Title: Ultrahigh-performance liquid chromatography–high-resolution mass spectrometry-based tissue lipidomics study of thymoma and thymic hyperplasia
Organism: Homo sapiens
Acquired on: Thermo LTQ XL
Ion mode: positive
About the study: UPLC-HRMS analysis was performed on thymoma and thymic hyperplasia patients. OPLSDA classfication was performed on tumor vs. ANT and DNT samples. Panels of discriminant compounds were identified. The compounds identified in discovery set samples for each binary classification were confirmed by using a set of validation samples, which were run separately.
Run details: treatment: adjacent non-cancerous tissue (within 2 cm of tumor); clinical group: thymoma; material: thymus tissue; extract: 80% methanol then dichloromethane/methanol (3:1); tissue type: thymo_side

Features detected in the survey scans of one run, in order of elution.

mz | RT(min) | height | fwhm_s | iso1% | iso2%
145.169 | 0.08 | 6.6e4 | 14 | - | -
117.138 | 0.14 | 4.4e4 | 11 | - | -
129.101 | 0.14 | 3.5e3 | 25 | - | -
196.816 | 0.20 | 4.5e3 | 6 | - | -
196.812 | 0.31 | 4.5e3 | 17 | - | -
145.169 | 0.33 | 6.3e4 | 12 | - | -
457.434 | 0.33 | 3.2e3 | 14 | - | -
198.712 | 0.35 | 2.8e3 | 7 | - | -
117.138 | 0.37 | 4.8e4 | 11 | - | -
123.055 | 0.37 | 4.1e4 | 10 | - | -
113.107 | 0.43 | 6.1e4 | 8 | - | -
115.122 | 0.43 | 5.0e4 | 7 | - | -
102.129 | 0.43 | 5.6e3 | 24 | - | -
385.349 | 0.43 | 5.0e3 | 19 | - | -
527.659 | 0.47 | 7.3e4 | 3 | 64 | -
542.334 | 0.47 | 6.3e4 | 5 | 58 | -
760.458 | 0.47 | 5.4e4 | 9 | - | -
512.984 | 0.47 | 4.8e4 | 3 | 82 | -
518.315 | 0.47 | 4.2e4 | 8 | - | -
557.009 | 0.47 | 4.1e4 | 3 | - | -
571.684 | 0.49 | 2.8e4 | 7 | 78 | -
586.361 | 0.49 | 2.0e4 | 7 | - | -
804.483 | 0.49 | 9.6e3 | 4 | - | -
680.418 | 0.49 | 6.7e3 | 7 | - | -
150.112 | 0.50 | 6.0e4 | 6 | - | -
460.308 | 0.50 | 5.2e4 | 13 | - | -
106.086 | 0.50 | 4.1e4 | 4 | - | -
694.931 | 0.50 | 3.8e4 | 6 | - | -
628.391 | 0.50 | 3.6e4 | 6 | - | -
162.149 | 0.50 | 3.2e4 | 6 | - | -
421.258 | 0.50 | 3.0e4 | 6 | - | -
399.245 | 0.50 | 2.8e4 | 7 | - | -
120.101 | 0.50 | 2.5e4 | 7 | - | -
696.446 | 0.50 | 1.6e4 | 8 | - | -
557.679 | 0.50 | 1.3e4 | 7 | - | -
496.804 | 0.50 | 1.1e4 | 5 | - | -
540.328 | 0.52 | 6.8e4 | 6 | 36 | -
371.226 | 0.52 | 5.3e4 | 7 | - | -
239.143 | 0.52 | 4.4e4 | 9 | - | -
394.217 | 0.52 | 4.2e4 | 5 | - | -
696.434 | 0.52 | 3.9e4 | 5 | 32 | -
401.260 | 0.52 | 3.7e4 | 6 | - | -
371.220 | 0.52 | 3.3e4 | 7 | - | -
162.112 | 0.52 | 3.0e4 | 8 | - | -
336.123 | 0.52 | 2.9e4 | 6 | - | -
760.960 | 0.52 | 2.8e4 | 7 | - | -
239.156 | 0.52 | 2.7e4 | 5 | - | -
114.066 | 0.52 | 2.7e4 | 7 | - | -
379.248 | 0.52 | 2.7e4 | 8 | - | -
782.471 | 0.52 | 2.4e4 | 8 | - | -
379.750 | 0.52 | 2.2e4 | 4 | - | -
560.326 | 0.52 | 1.9e4 | 5 | - | -
487.296 | 0.52 | 1.5e4 | 6 | - | -
740.458 | 0.52 | 1.3e4 | 7 | - | -
314.100 | 0.52 | 9.9e3 | 7 | - | -
608.393 | 0.53 | 6.7e4 | 4 | - | -
525.284 | 0.53 | 6.1e4 | 4 | 38 | -
585.284 | 0.53 | 5.7e4 | 6 | - | -
370.161 | 0.53 | 4.7e4 | 7 | - | -
204.123 | 0.53 | 4.1e4 | 4 | - | -
443.270 | 0.53 | 3.2e4 | 4 | - | -
569.311 | 0.53 | 3.1e4 | 5 | - | -
108.071 | 0.53 | 2.8e4 | 6 | - | -
648.376 | 0.53 | 2.3e4 | 6 | - | -
386.158 | 0.53 | 2.2e4 | 7 | - | -
292.181 | 0.53 | 2.1e4 | 6 | - | -
198.711 | 0.53 | 2.1e4 | 4 | - | -
604.350 | 0.53 | 2.0e4 | 7 | - | -
465.283 | 0.53 | 1.9e4 | 8 | - | -
736.429 | 0.53 | 1.9e4 | 6 | - | -
692.414 | 0.53 | 1.7e4 | 8 | - | -
445.286 | 0.53 | 1.4e4 | 5 | - | -
119.078 | 0.53 | 1.1e4 | 5 | - | -
283.741 | 0.55 | 6.9e4 | 8 | - | -
345.239 | 0.55 | 6.7e4 | 3 | - | -
389.265 | 0.55 | 6.2e4 | 4 | - | -
158.964 | 0.55 | 5.6e4 | 4 | - | -
334.111 | 0.55 | 4.1e4 | 3 | - | -
137.045 | 0.55 | 4.1e4 | 5 | - | -
198.708 | 0.55 | 3.4e4 | 9 | - | -
340.157 | 0.55 | 3.1e4 | 3 | - | -
528.290 | 0.55 | 3.1e4 | 5 | - | -
372.224 | 0.55 | 3.1e4 | 4 | - | -
525.292 | 0.55 | 2.9e4 | 8 | - | -
139.050 | 0.55 | 2.7e4 | 4 | - | -
692.403 | 0.55 | 2.5e4 | 8 | - | -
459.276 | 0.55 | 2.4e4 | 6 | - | -
504.334 | 0.55 | 2.2e4 | 15 | - | -
196.894 | 0.55 | 1.7e4 | 6 | - | -
122.081 | 0.55 | 1.5e4 | 5 | - | -
241.442 | 0.55 | 1.4e4 | 9 | - | -
412.208 | 0.55 | 1.2e4 | 7 | - | -
327.195 | 0.56 | 5.9e4 | 6 | 33 | -
273.493 | 0.56 | 5.2e4 | 7 | - | -
198.705 | 0.56 | 5.1e4 | 7 | - | -
344.201 | 0.56 | 4.9e4 | 6 | - | -
131.162 | 0.56 | 4.5e4 | 7 | - | -
216.196 | 0.56 | 3.4e4 | 5 | - | -
794.811 | 0.56 | 3.4e4 | 7 | - | -
174.937 | 0.56 | 3.3e4 | 3 | - | -
275.212 | 0.56 | 3.1e4 | 5 | - | -
388.291 | 0.56 | 3.0e4 | 5 | - | -
566.269 | 0.56 | 3.0e4 | 3 | - | -
410.192 | 0.56 | 2.7e4 | 4 | - | -
216.063 | 0.56 | 2.6e4 | 6 | - | -
198.700 | 0.56 | 2.4e4 | 6 | - | -
498.245 | 0.56 | 2.2e4 | 6 | - | -
416.248 | 0.56 | 1.9e4 | 6 | - | -
372.230 | 0.56 | 1.4e4 | 5 | - | -
610.390 | 0.56 | 1.2e4 | 5 | - | -
755.509 | 0.56 | 1.2e4 | 5 | - | -
116.070 | 0.58 | 5.7e4 | 6 | - | -
306.263 | 0.58 | 5.1e4 | 6 | - | -
373.261 | 0.58 | 4.1e4 | 7 | - | -
526.274 | 0.58 | 3.6e4 | 7 | - | -
195.118 | 0.58 | 3.4e4 | 7 | - | -
257.222 | 0.58 | 3.0e4 | 5 | - | -
618.095 | 0.58 | 2.4e4 | 9 | - | -
372.264 | 0.58 | 2.4e4 | 6 | - | -
524.257 | 0.58 | 2.2e4 | 5 | - | -
435.285 | 0.58 | 2.0e4 | 6 | - | -
196.734 | 0.58 | 1.7e4 | 7 | - | -
315.357 | 0.58 | 1.7e4 | 11 | - | -
508.264 | 0.59 | 5.1e4 | 4 | - | -
344.207 | 0.59 | 5.0e4 | 4 | - | -
214.180 | 0.59 | 4.9e4 | 5 | - | -
300.220 | 0.59 | 4.7e4 | 9 | - | -
510.279 | 0.59 | 4.5e4 | 6 | 30 | -
283.168 | 0.59 | 3.2e4 | 9 | - | -
548.258 | 0.59 | 2.2e4 | 4 | - | -
202.216 | 0.59 | 1.8e4 | 4 | - | -
285.253 | 0.59 | 1.6e4 | 4 | - | -
334.294 | 0.61 | 7.0e4 | 6 | - | -
544.360 | 0.61 | 3.7e4 | 6 | - | -
240.195 | 0.61 | 2.4e4 | 4 | - | -
387.179 | 0.61 | 2.0e4 | 4 | - | -
552.327 | 0.61 | 1.6e4 | 6 | - | -
785.166 | 0.61 | 1.5e4 | 5 | - | -
460.249 | 0.62 | 4.8e4 | 7 | 29 | -
274.258 | 0.62 | 4.4e4 | 7 | - | -
660.444 | 0.62 | 2.7e4 | 4 | - | -
545.364 | 0.62 | 2.3e4 | 6 | - | -
244.227 | 0.62 | 1.8e4 | 6 | - | -
518.307 | 0.62 | 1.8e4 | 6 | - | -
349.188 | 0.62 | 1.6e4 | 4 | - | -
755.814 | 0.62 | 1.6e4 | 9 | - | -
476.275 | 0.64 | 4.7e4 | 6 | - | -
492.269 | 0.64 | 4.7e4 | 6 | - | -
198.702 | 0.64 | 2.8e4 | 11 | - | -
617.738 | 0.64 | 2.7e4 | 6 | - | -
851.392 | 0.64 | 2.4e4 | 5 | - | -
275.283 | 0.64 | 2.3e4 | 7 | - | -
275.269 | 0.64 | 2.2e4 | 6 | - | -
626.349 | 0.64 | 1.7e4 | 6 | - | -
461.286 | 0.64 | 1.5e4 | 7 | - | -
939.593 | 0.64 | 1.2e4 | 6 | - | -
662.425 | 0.64 | 1.2e4 | 4 | - | -
732.500 | 0.65 | 7.0e4 | 4 | 42 | -
406.351 | 0.65 | 4.4e4 | 6 | - | -
192.138 | 0.65 | 4.0e4 | 5 | - | -
895.566 | 0.65 | 3.7e4 | 6 | 108 | -
645.462 | 0.65 | 2.7e4 | 4 | - | -
483.247 | 0.65 | 2.4e4 | 7 | - | -
632.404 | 0.65 | 2.3e4 | 7 | 109 | -
632.749 | 0.65 | 2.2e4 | 5 | - | -
108.061 | 0.65 | 2.1e4 | 5 | - | -
741.807 | 0.65 | 1.7e4 | 9 | - | -
773.953 | 0.65 | 1.6e4 | 6 | - | -
895.584 | 0.65 | 1.6e4 | 5 | 102 | -
115.068 | 0.65 | 1.4e4 | 8 | - | -
917.593 | 0.65 | 1.4e4 | 6 | - | -
574.379 | 0.65 | 1.2e4 | 6 | 105 | -
432.256 | 0.67 | 7.7e4 | 6 | 27 | -
852.057 | 0.67 | 7.2e4 | 3 | - | -
432.214 | 0.67 | 3.7e4 | 5 | - | -
433.252 | 0.67 | 3.4e4 | 5 | - | -
874.068 | 0.67 | 2.4e4 | 10 | - | -
661.756 | 0.67 | 2.0e4 | 8 | - | -
170.066 | 0.67 | 1.5e4 | 12 | - | -
809.034 | 0.67 | 1.5e4 | 4 | - | -
917.578 | 0.67 | 1.4e4 | 8 | 144 | -
795.968 | 0.67 | 1.4e4 | 6 | 65 | -
256.227 | 0.67 | 1.4e4 | 5 | - | -
831.046 | 0.67 | 1.2e4 | 6 | - | -
274.284 | 0.68 | 7.2e4 | 7 | - | -
588.380 | 0.68 | 6.4e4 | 6 | 75 | -
617.730 | 0.68 | 6.3e4 | 7 | 81 | -
603.061 | 0.68 | 5.4e4 | 7 | 64 | -
573.704 | 0.68 | 5.4e4 | 7 | 84 | -
196.816 | 0.68 | 4.4e4 | 13 | - | -
852.558 | 0.68 | 3.0e4 | 4 | - | -
647.083 | 0.68 | 2.2e4 | 7 | 122 | -
633.075 | 0.68 | 2.2e4 | 7 | - | -
244.263 | 0.68 | 1.5e4 | 5 | - | -
158.154 | 0.68 | 1.5e4 | 8 | - | -
733.466 | 0.68 | 1.4e4 | 4 | - | -
446.252 | 0.68 | 8.8e3 | 6 | - | -
770.830 | 0.68 | 8.5e3 | 6 | - | -
606.366 | 0.68 | 8.5e3 | 7 | - | -
755.997 | 0.68 | 7.5e3 | 5 | - | -
286.310 | 0.69 | 7.4e4 | 5 | 13 | -
808.529 | 0.69 | 5.8e4 | 7 | - | -
494.285 | 0.69 | 5.4e4 | 7 | - | -
496.301 | 0.69 | 3.5e4 | 6 | - | -
304.299 | 0.69 | 3.3e4 | 5 | - | -
288.289 | 0.69 | 3.3e4 | 6 | - | -
536.332 | 0.69 | 3.1e4 | 10 | - | -
544.352 | 0.69 | 3.0e4 | 5 | 69 | -
618.401 | 0.69 | 2.3e4 | 9 | - | -
765.006 | 0.69 | 2.3e4 | 6 | - | -
529.679 | 0.69 | 2.1e4 | 8 | - | -
512.297 | 0.69 | 1.9e4 | 7 | - | -
589.057 | 0.69 | 1.4e4 | 4 | - | -
733.481 | 0.69 | 1.2e4 | 5 | 74 | -
676.767 | 0.69 | 1.2e4 | 8 | - | -
554.343 | 0.69 | 1.0e4 | 4 | - | -
603.054 | 0.71 | 5.5e4 | 6 | 133 | -
559.029 | 0.71 | 4.6e4 | 8 | 83 | -
316.284 | 0.71 | 3.4e4 | 6 | - | -
742.990 | 0.71 | 2.0e4 | 6 | - | -
278.247 | 0.71 | 1.9e4 | 5 | - | -
720.977 | 0.71 | 1.8e4 | 5 | - | -
172.115 | 0.71 | 1.3e4 | 5 | - | -
928.616 | 0.71 | 1.2e4 | 5 | - | -
538.347 | 0.71 | 1.2e4 | 7 | - | -
494.383 | 0.71 | 1.1e4 | 6 | - | -
343.294 | 0.71 | 1.1e4 | 4 | - | -
386.325 | 0.71 | 9.8e3 | 6 | - | -
256.263 | 0.72 | 4.4e4 | 4 | - | -
294.242 | 0.72 | 2.9e4 | 7 | - | -
460.255 | 0.72 | 2.6e4 | 4 | - | -
716.505 | 0.72 | 2.2e4 | 5 | 33 | -
339.300 | 0.72 | 1.5e4 | 5 | - | -
543.358 | 0.72 | 1.5e4 | 7 | - | -
451.311 | 0.72 | 9.5e3 | 4 | - | -
796.538 | 0.74 | 7.5e4 | 5 | 36 | -
587.385 | 0.74 | 6.9e4 | 6 | 61 | -
322.237 | 0.74 | 6.0e4 | 4 | - | -
565.372 | 0.74 | 4.4e4 | 6 | 50 | -
840.563 | 0.74 | 4.1e4 | 5 | 52 | -
238.180 | 0.74 | 2.6e4 | 5 | - | -
884.589 | 0.74 | 2.4e4 | 5 | 44 | -
600.391 | 0.74 | 1.9e4 | 7 | - | -
266.211 | 0.74 | 1.6e4 | 5 | - | -
622.404 | 0.74 | 1.4e4 | 5 | - | -
1094.700 | 0.74 | 1.4e4 | 5 | - | -
280.248 | 0.74 | 1.1e4 | 5 | - | -
131.162 | 0.74 | 1.0e4 | 9 | - | -
388.272 | 0.74 | 9.6e3 | 4 | - | -
645.427 | 0.74 | 8.6e3 | 4 | - | -
461.312 | 0.74 | 6.7e3 | 6 | - | -
556.367 | 0.75 | 5.0e4 | 5 | 70 | -
578.380 | 0.75 | 3.5e4 | 5 | 55 | -
512.842 | 0.75 | 2.8e4 | 6 | 42 | -
1050.673 | 0.75 | 2.1e4 | 5 | 75 | -
600.398 | 0.75 | 1.3e4 | 6 | - | -
1010.682 | 0.75 | 1.2e4 | 5 | - | -
206.096 | 0.75 | 7.9e3 | 4 | - | -
468.315 | 0.77 | 6.1e4 | 5 | 58 | -
280.263 | 0.77 | 5.5e4 | 5 | 14 | -
962.621 | 0.77 | 5.4e4 | 5 | 53 | 23
470.331 | 0.77 | 4.7e4 | 5 | 43 | -
922.626 | 0.77 | 4.1e4 | 5 | 35 | -
1006.647 | 0.77 | 3.4e4 | 5 | 59 | -
514.356 | 0.77 | 2.4e4 | 5 | 60 | -
966.656 | 0.77 | 2.1e4 | 5 | - | -
448.317 | 0.77 | 1.8e4 | 5 | - | -
536.371 | 0.77 | 1.7e4 | 5 | 55 | -
433.247 | 0.77 | 1.6e4 | 5 | - | -
678.210 | 0.77 | 1.2e4 | 8 | 49 | -
664.157 | 0.77 | 1.1e4 | 7 | - | -
628.380 | 0.77 | 6.9e3 | 7 | - | -
366.299 | 0.78 | 7.0e4 | 5 | 17 | -
878.601 | 0.78 | 6.0e4 | 5 | 60 | 15
411.356 | 0.78 | 3.3e4 | 9 | - | -
492.345 | 0.78 | 2.8e4 | 6 | 55 | -
446.301 | 0.78 | 2.1e4 | 5 | 32 | -
522.412 | 0.78 | 1.7e4 | 7 | - | -
560.413 | 0.78 | 1.0e4 | 4 | - | -
440.356 | 0.78 | 9.7e3 | 5 | - | -
650.897 | 0.78 | 6.7e3 | 6 | - | -
196.735 | 0.78 | 5.7e3 | 7 | - | -
742.492 | 0.80 | 7.0e4 | 5 | 41 | -
314.341 | 0.80 | 2.2e4 | 5 | - | -
324.216 | 0.80 | 1.8e4 | 5 | - | -
375.356 | 0.80 | 1.8e4 | 4 | - | -
359.325 | 0.80 | 1.5e4 | 8 | - | -
516.387 | 0.80 | 1.3e4 | 4 | - | -
256.182 | 0.80 | 9.0e3 | 6 | - | -
398.362 | 0.80 | 7.5e3 | 4 | - | -
233.078 | 0.80 | 6.9e3 | 5 | - | -
698.466 | 0.82 | 5.4e4 | 5 | 31 | -
526.290 | 0.82 | 5.0e4 | 6 | 26 | -
316.320 | 0.82 | 3.1e4 | 5 | - | -
654.438 | 0.82 | 2.9e4 | 7 | 38 | -
372.346 | 0.82 | 2.7e4 | 6 | - | -
472.360 | 0.82 | 2.6e4 | 5 | - | -
332.294 | 0.82 | 2.0e4 | 5 | - | -
831.561 | 0.82 | 1.8e4 | 7 | - | -
678.476 | 0.82 | 1.8e4 | 4 | 33 | -
389.110 | 0.82 | 1.5e4 | 5 | - | -
610.413 | 0.82 | 1.4e4 | 9 | - | -
352.304 | 0.82 | 1.1e4 | 5 | - | -
417.404 | 0.82 | 1.0e4 | 6 | - | -
429.367 | 0.82 | 1.0e4 | 9 | - | -
799.327 | 0.82 | 9.6e3 | 6 | - | -
565.359 | 0.82 | 9.3e3 | 8 | - | -
239.145 | 0.82 | 5.4e3 | 6 | - | -
570.418 | 0.83 | 4.7e4 | 5 | 28 | -
428.335 | 0.83 | 3.2e4 | 5 | - | -
494.322 | 0.83 | 2.5e4 | 6 | - | -
384.310 | 0.83 | 2.1e4 | 6 | - | -
452.275 | 0.83 | 1.9e4 | 5 | - | -
241.183 | 0.83 | 1.9e4 | 14 | - | -
284.295 | 0.83 | 1.7e4 | 5 | - | -
390.259 | 0.83 | 1.3e4 | 6 | - | -
396.273 | 0.83 | 9.0e3 | 4 | - | -
526.392 | 0.85 | 4.7e4 | 6 | 22 | -
424.304 | 0.85 | 4.5e4 | 5 | - | -
482.366 | 0.85 | 3.1e4 | 5 | - | -
369.346 | 0.85 | 3.0e4 | 6 | - | -
308.279 | 0.85 | 2.5e4 | 5 | - | -
590.423 | 0.85 | 1.7e4 | 5 | - | -
634.450 | 0.85 | 1.5e4 | 6 | - | -
390.320 | 0.85 | 1.2e4 | 5 | - | -
308.294 | 0.85 | 7.8e3 | 6 | - | -
368.315 | 0.86 | 7.2e4 | 6 | - | -
324.289 | 0.86 | 5.6e4 | 6 | 14 | -
444.403 | 0.86 | 3.6e4 | 6 | - | -
342.372 | 0.86 | 3.5e4 | 6 | 22 | -
438.341 | 0.86 | 3.3e4 | 5 | 23 | -
298.346 | 0.86 | 2.9e4 | 5 | - | -
379.246 | 0.86 | 2.5e4 | 6 | - | -
196.820 | 0.86 | 2.1e4 | 6 | - | -
172.133 | 0.86 | 7.1e3 | 9 | - | -
114.065 | 0.86 | 5.9e3 | 12 | - | -
528.306 | 0.88 | 4.0e4 | 6 | 21 | -
350.304 | 0.88 | 3.9e4 | 6 | 17 | -
594.469 | 0.88 | 3.0e4 | 4 | - | -
394.315 | 0.88 | 2.4e4 | 5 | - | -
395.362 | 0.88 | 2.1e4 | 8 | 27 | -
546.397 | 0.88 | 1.4e4 | 6 | - | -
955.573 | 0.88 | 1.3e4 | 4 | - | -
502.370 | 0.88 | 1.2e4 | 6 | - | -
458.346 | 0.88 | 1.1e4 | 4 | - | -
429.252 | 0.88 | 8.3e3 | 6 | - | -
241.455 | 0.88 | 5.6e3 | 6 | - | -
814.616 | 0.89 | 3.7e4 | 5 | 56 | -
350.289 | 0.89 | 2.1e4 | 5 | - | -
546.353 | 0.89 | 1.6e4 | 6 | - | -
378.320 | 0.89 | 1.4e4 | 4 | - | -
566.438 | 0.89 | 1.4e4 | 6 | - | -
548.253 | 0.89 | 1.2e4 | 5 | - | -
732.543 | 0.89 | 1.1e4 | 4 | - | -
666.393 | 0.89 | 1.1e4 | 7 | - | -
688.518 | 0.89 | 1.0e4 | 6 | - | -
422.346 | 0.89 | 7.0e3 | 4 | - | -
776.570 | 0.89 | 6.2e3 | 4 | - | -
720.441 | 0.91 | 2.9e4 | 7 | 30 | -
600.465 | 0.91 | 1.9e4 | 5 | 43 | -
644.491 | 0.91 | 1.5e4 | 5 | - | -
523.243 | 0.91 | 1.3e4 | 5 | - | -
576.329 | 0.91 | 1.2e4 | 4 | - | -
890.256 | 0.91 | 1.2e4 | 6 | 124 | -
738.452 | 0.91 | 1.0e4 | 11 | - | -
507.270 | 0.91 | 8.0e3 | 4 | - | -
336.315 | 0.91 | 6.9e3 | 7 | - | -
919.262 | 0.91 | 6.0e3 | 6 | - | -
196.901 | 0.91 | 4.9e3 | 5 | - | -
511.369 | 0.91 | 4.3e3 | 4 | - | -
371.362 | 0.92 | 2.7e4 | 11 | - | -
196.822 | 0.92 | 2.3e4 | 11 | - | -
875.235 | 0.92 | 1.9e4 | 6 | 103 | -
558.376 | 0.92 | 1.6e4 | 6 | - | -
526.407 | 0.92 | 1.4e4 | 6 | - | -
934.274 | 0.92 | 1.4e4 | 4 | - | -
548.298 | 0.92 | 1.1e4 | 5 | - | -
836.599 | 0.92 | 1.1e4 | 4 | - | -
480.155 | 0.92 | 1.0e4 | 4 | - | -
348.288 | 0.92 | 1.0e4 | 17 | - | -
412.377 | 0.92 | 1.0e4 | 4 | - | -
904.585 | 0.92 | 9.9e3 | 8 | 138 | -
524.296 | 0.92 | 9.9e3 | 4 | - | -
919.932 | 0.92 | 9.9e3 | 4 | - | -
965.812 | 0.92 | 8.0e3 | 6 | - | -
702.534 | 0.92 | 7.8e3 | 5 | - | -
654.329 | 0.92 | 7.6e3 | 6 | - | -
680.411 | 0.92 | 7.3e3 | 7 | - | -
400.340 | 0.92 | 7.2e3 | 5 | - | -
618.121 | 0.92 | 6.9e3 | 6 | - | -
681.648 | 0.92 | 6.8e3 | 5 | - | -
508.186 | 0.92 | 5.4e3 | 4 | - | -
784.569 | 0.92 | 5.2e3 | 5 | - | -
196.741 | 0.92 | 4.5e3 | 6 | - | -
610.369 | 0.94 | 6.9e4 | 6 | 21 | -
353.351 | 0.94 | 6.3e4 | 5 | 12 | -
468.388 | 0.94 | 3.9e4 | 5 | 19 | -
512.413 | 0.94 | 3.4e4 | 6 | 19 | -
722.457 | 0.94 | 3.2e4 | 7 | 47 | -
556.439 | 0.94 | 2.4e4 | 6 | 27 | -
